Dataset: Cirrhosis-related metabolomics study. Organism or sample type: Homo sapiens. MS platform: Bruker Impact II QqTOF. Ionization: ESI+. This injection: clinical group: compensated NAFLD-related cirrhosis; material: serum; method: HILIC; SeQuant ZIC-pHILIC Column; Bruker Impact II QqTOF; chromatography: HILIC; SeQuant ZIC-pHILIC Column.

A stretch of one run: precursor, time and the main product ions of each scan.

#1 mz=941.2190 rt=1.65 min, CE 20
m/z	int
206.0476	22
223.0741	90
411.0895	23
428.1178	100
429.1186	27
430.1179	12
633.1559	45
633.6620	13
634.1573	17
838.2031	15

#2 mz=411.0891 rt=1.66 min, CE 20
m/z	int
71.0861	12
81.0702	6
83.0867	5
85.1011	9
95.0856	14
97.1017	5
98.9844	13
109.1013	7
123.1171	4
155.0095	100
156.0132	3
239.2366	12
393.2404	98
394.2462	21
395.2458	4

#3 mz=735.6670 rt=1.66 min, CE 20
m/z	int
223.0741	100

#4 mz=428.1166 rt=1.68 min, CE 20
m/z	int
206.0478	100
207.0495	4
208.0453	4
223.0745	47
224.0758	4

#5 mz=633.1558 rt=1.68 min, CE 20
m/z	int
206.0473	55
207.0497	5
208.0452	3
223.0742	100
224.0768	8
225.0707	4
411.0904	10
428.1171	14
429.1194	3

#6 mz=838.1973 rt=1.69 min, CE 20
m/z	int
206.0474	16
223.0744	100
224.0780	8
225.0701	5
411.0898	13
412.0933	4
428.1165	76
429.1206	17
430.1176	10
616.1289	3
633.1576	12
634.1622	5
635.1623	3

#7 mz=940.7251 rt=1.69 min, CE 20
m/z	int
206.0479	51
223.0746	100
411.0919	24
428.1174	84
429.1182	16
633.1599	62
634.1626	26
635.1595	15
838.2071	12

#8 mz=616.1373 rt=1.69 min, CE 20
m/z	int
393.2418	73
410.2690	100

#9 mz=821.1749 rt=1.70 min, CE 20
m/z	int
223.0744	18
393.2386	13
410.2668	100
411.2693	31

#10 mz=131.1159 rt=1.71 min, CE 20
m/z	int
86.0967	100

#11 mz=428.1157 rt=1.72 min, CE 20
m/z	int
206.0476	100
207.0510	7
208.0431	4
223.0743	56
224.0786	6
225.0732	3

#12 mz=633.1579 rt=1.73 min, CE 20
m/z	int
206.0471	54
207.0511	4
208.0423	3
223.0744	100
224.0766	6
225.0733	3
411.0905	9
428.1157	12
429.1176	3

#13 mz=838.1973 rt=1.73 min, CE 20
m/z	int
206.0471	17
207.0507	2
223.0740	100
224.0771	9
225.0719	3
411.0909	18
412.0960	4
428.1170	89
429.1193	17
430.1136	7
616.1296	3
633.1565	15
634.1625	5
635.1569	4

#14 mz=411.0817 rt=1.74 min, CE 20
m/z	int
71.0864	16
81.0708	6
85.1016	13
95.0860	12
98.9848	11
109.1016	10
155.0096	77
156.0107	7
239.2366	11
393.2415	100
394.2451	21

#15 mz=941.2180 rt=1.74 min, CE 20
m/z	int
206.0487	28
223.0751	75
411.0906	16
428.1171	100
429.1197	16
430.1171	10
633.1600	45
633.6625	13
634.1614	17
838.2053	12

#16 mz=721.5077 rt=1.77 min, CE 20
m/z	int
607.3953	16
663.4557	100
664.4603	55
721.5096	56

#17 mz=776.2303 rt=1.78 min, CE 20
m/z	int
114.0664	18
223.0635	22
297.0804	19
299.0617	19
355.0706	31
371.1025	100
372.1036	39
373.1021	19
429.0908	31
445.1217	43
446.1225	14
447.1214	16
503.1065	16
776.2342	33

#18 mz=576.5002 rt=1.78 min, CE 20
m/z	int
95.0859	17
279.2331	77
280.2354	30
541.4662	17
543.4785	17
557.4534	22
559.4754	100
560.4753	40
561.4860	44
576.5002	25

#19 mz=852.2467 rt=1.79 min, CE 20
m/z	int
297.0804	17
355.0707	37
371.1021	100
372.1020	32
373.0989	24
445.1197	37
446.1234	20
447.1185	13
850.2531	36
850.6151	14
852.2488	30

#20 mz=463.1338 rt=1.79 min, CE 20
m/z	int
223.0617	100
297.0815	72

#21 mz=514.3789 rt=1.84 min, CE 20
m/z	int
83.0852	9
85.0651	9
87.0444	11
87.0812	14
89.0601	100
101.0599	16
101.0968	31
103.0762	56
115.1123	30
117.0922	17
129.0911	12
131.1046	12
133.0850	38
145.1221	25
147.1009	43
159.1362	36
161.1166	10
177.1100	12
189.1475	10
191.1258	14
203.1635	11
205.1435	13
477.3986	9
505.8665	64
506.3658	36
506.8562	20
514.3801	57

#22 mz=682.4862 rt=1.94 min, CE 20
m/z	int
87.0446	6
87.0809	6
89.0600	39
101.0600	7
101.0967	17
103.0760	23
115.1116	15
117.0911	7
129.0903	5
131.1060	6
133.0853	32
145.1213	18
147.1010	23
159.1369	18
161.1168	9
177.1115	12
189.1481	8
191.1277	13
203.1634	7
205.1430	5
607.3926	9
663.4572	45
664.4595	22
665.4629	8
673.9768	6
674.4774	4
680.4762	5
682.4884	100

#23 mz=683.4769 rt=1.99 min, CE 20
m/z	int
87.0443	6
87.0806	8
89.0601	54
101.0603	11
101.0968	21
103.0759	36
115.1118	14
117.0909	10
129.0908	6
131.1062	9
133.0851	41
145.1218	24
147.1008	25
159.1371	19
161.1168	9
177.1110	15
189.1479	9
191.1270	17
203.1633	8
205.1434	7
235.1539	6
663.4576	8
664.4610	15
673.9750	7
674.4752	6
674.9646	6
681.4805	9
683.4795	100

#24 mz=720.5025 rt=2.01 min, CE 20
m/z	int
87.0443	6
87.0811	6
89.0603	37
101.0601	8
101.0962	18
103.0758	30
115.1117	15
117.0907	11
129.0903	8
131.1064	9
133.0851	40
145.1212	27
147.1006	37
159.1367	25
161.1160	17
177.1114	17
189.1486	10
191.1273	22
203.1634	9
205.1416	10
235.1535	5
249.1694	5
257.1746	5
427.2711	6
683.4382	8
701.4468	5
718.5106	36
720.5078	100

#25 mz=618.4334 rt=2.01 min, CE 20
m/z	int
87.0443	12
87.0805	12
89.0600	83
101.0601	15
101.0962	28
103.0759	54
115.1115	20
117.0911	14
129.0905	12
131.1060	12
133.0852	66
145.1216	32
147.1006	52
159.1372	25
161.1165	16
177.1110	23
189.1478	12
191.1268	22
203.1633	8
205.1429	11
235.1539	6
249.1692	6
601.4171	6
608.9226	14
609.4266	10
609.9207	8
616.4442	41
618.4391	100

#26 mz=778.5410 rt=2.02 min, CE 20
m/z	int
87.0444	3
87.0809	5
89.0600	32
101.0602	7
101.0965	13
103.0760	23
115.1120	12
117.0912	8
129.0901	5
131.0692	3
131.1061	7
133.0851	30
143.1055	4
145.1215	17
147.1008	25
159.1365	13
161.1161	8
175.1315	4
177.1111	11
189.1478	6
191.1279	13
203.1635	7
205.1426	7
235.1543	3
249.1705	4
763.5143	3
776.5419	17
778.5477	100

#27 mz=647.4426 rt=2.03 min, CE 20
m/z	int
87.0444	11
87.0806	12
89.0599	100
101.0600	19
101.0962	30
103.0757	69
115.1121	22
117.0907	19
129.0901	11
131.1064	14
133.0851	96
143.1059	8
145.1214	34
147.1006	64
159.1369	31
161.1163	20
177.1107	28
189.1480	12
191.1270	37
203.1637	11
205.1421	18
235.1541	9
249.1696	9
631.4255	9
637.9464	10
638.4465	8
645.4620	25
645.7939	8

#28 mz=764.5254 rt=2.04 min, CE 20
m/z	int
87.0446	6
87.0813	5
89.0603	36
101.0603	8
101.0965	14
103.0760	29
115.1119	12
117.0908	9
129.0903	7
131.0697	4
131.1060	9
133.0851	38
143.1060	5
145.1214	20
147.1008	29
159.1374	17
161.1160	13
175.1319	4
177.1108	14
189.1479	8
191.1272	16
203.1637	8
205.1426	10
235.1543	4
249.1702	4
762.5378	51
762.8697	5
764.5345	100

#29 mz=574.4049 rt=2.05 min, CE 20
m/z	int
85.0651	6
87.0443	10
87.0811	10
89.0602	100
101.0602	15
101.0966	26
103.0760	58
115.1116	13
117.0911	15
129.0908	11
131.1062	12
133.0854	72
145.1215	26
147.1009	47
159.1372	21
161.1169	14
177.1110	24
189.1480	6
191.1270	19
203.1638	7
205.1435	9
557.3926	7
564.8964	18
565.4007	10
565.8900	14
566.3915	8
572.4042	17
574.4078	70

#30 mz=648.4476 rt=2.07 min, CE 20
m/z	int
87.0444	10
87.0805	9
89.0600	82
101.0598	15
101.0962	23
103.0759	52
115.1117	13
117.0908	15
129.0904	10
131.1059	10
133.0851	74
145.1213	23
147.1006	51
159.1368	18
161.1161	15
177.1115	26
189.1470	10
191.1270	28
203.1630	8
205.1430	14
235.1530	8
249.1694	7
631.4323	7
637.9411	8
645.9623	8
646.4576	100
646.7872	11
648.4548	98
